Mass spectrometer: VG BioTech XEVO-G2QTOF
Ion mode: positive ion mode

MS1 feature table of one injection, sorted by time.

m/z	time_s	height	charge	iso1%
279.094	743	7.3e2	-	-
610.191	743	3.9e2	-	-
215.126	744	6.5e2	-	-
171.151	744	5.9e2	-	-
338.344	744	5.8e2	-	-
607.289	744	3.7e2	-	-
139.123	745	6.4e2	-	-
88.077	745	4.4e2	-	-
187.129	745	3.9e2	-	-
130.160	746	4.2e2	-	-
190.958	746	5.1e2	-	-
251.187	746	4.6e2	-	-
85.077	746	6.2e2	-	-
158.098	746	4.9e2	-	-
259.152	746	3.4e2	-	-
174.129	746	3.7e2	-	-
170.097	747	3.8e2	1	19
85.079	747	3.5e2	-	-
158.096	747	4.6e2	-	-
149.023	747	3.6e2	-	-
171.149	749	6.2e2	-	-
149.024	749	4.3e2	-	-
171.153	749	4.6e2	-	-
103.131	749	3.8e2	-	-
170.094	749	3.7e2	-	-
279.095	749	7.3e2	-	-
215.126	750	6.2e2	-	-
149.932	750	5.2e2	-	-
251.186	750	3.8e2	-	-
130.160	750	4.7e2	-	-
158.098	751	5.8e2	-	-
259.150	751	3.5e2	-	-
102.092	751	3.7e2	-	-
170.097	751	4.2e2	-	-
174.129	751	3.9e2	-	-
188.959	752	5.8e2	-	-
301.163	752	3.7e2	-	-
149.023	752	3.9e2	-	-
190.958	752	6.3e2	-	-
139.124	752	7.2e2	-	-
171.154	753	3.9e2	-	-
207.162	754	5.6e2	1	16
204.021	754	3.9e2	-	-
186.150	754	5.3e2	-	-
338.344	754	5.5e2	-	-
147.932	754	5.6e2	-	-
427.380	754	7.7e2	1	21
200.200	754	4.1e2	-	-
192.989	754	3.7e2	-	-
174.130	755	4.2e2	-	-
200.203	755	3.6e2	-	-
85.077	755	6.7e2	-	-
88.077	755	4.6e2	-	-
236.028	755	4.8e2	-	-
171.149	755	3.9e2	-	-
192.985	755	3.4e2	-	-
190.988	756	8.2e2	-	-
206.019	756	4.2e2	-	-
147.984	756	7.2e2	-	-
190.960	756	4.2e2	-	-
147.934	756	3.6e2	-	-
251.186	756	3.8e2	-	-
229.142	757	5.7e2	-	-
205.040	757	4.3e2	-	-
273.171	757	5.4e2	-	-
171.150	757	3.8e2	-	-
279.088	758	3.9e2	-	-
147.931	758	3.6e2	-	-
170.097	758	4.9e2	-	-
190.959	758	3.4e2	-	-
279.095	759	6.4e2	1	29
338.346	759	3.5e2	-	-
279.093	759	7.1e2	-	-
338.343	760	4.2e2	-	-
279.096	760	6.5e2	-	-
139.126	761	3.9e2	-	-
147.932	761	4.3e2	-	-
764.544	762	6.3e2	-	-
139.124	762	4.8e2	-	-
751.526	762	3.8e2	-	-
764.531	763	5.8e2	1	41
85.077	763	3.9e2	-	-
382.319	763	3.4e2	-	-
750.525	763	5.1e2	-	-
174.128	763	3.6e2	-	-
190.957	764	3.5e2	-	-
338.338	764	4.3e2	1	22
105.951	764	4.3e2	-	-
149.933	764	5.2e2	-	-
207.160	764	3.6e2	-	-
382.323	764	3.7e2	-	-
170.097	764	3.6e2	-	-
382.314	765	4.4e2	-	-
188.959	765	4.5e2	-	-
171.152	765	4.3e2	-	-
147.933	765	4.1e2	-	-
271.154	765	3.6e2	-	-
230.146	766	4.0e2	-	-
234.014	766	3.6e2	-	-
243.120	766	5.1e2	-	-
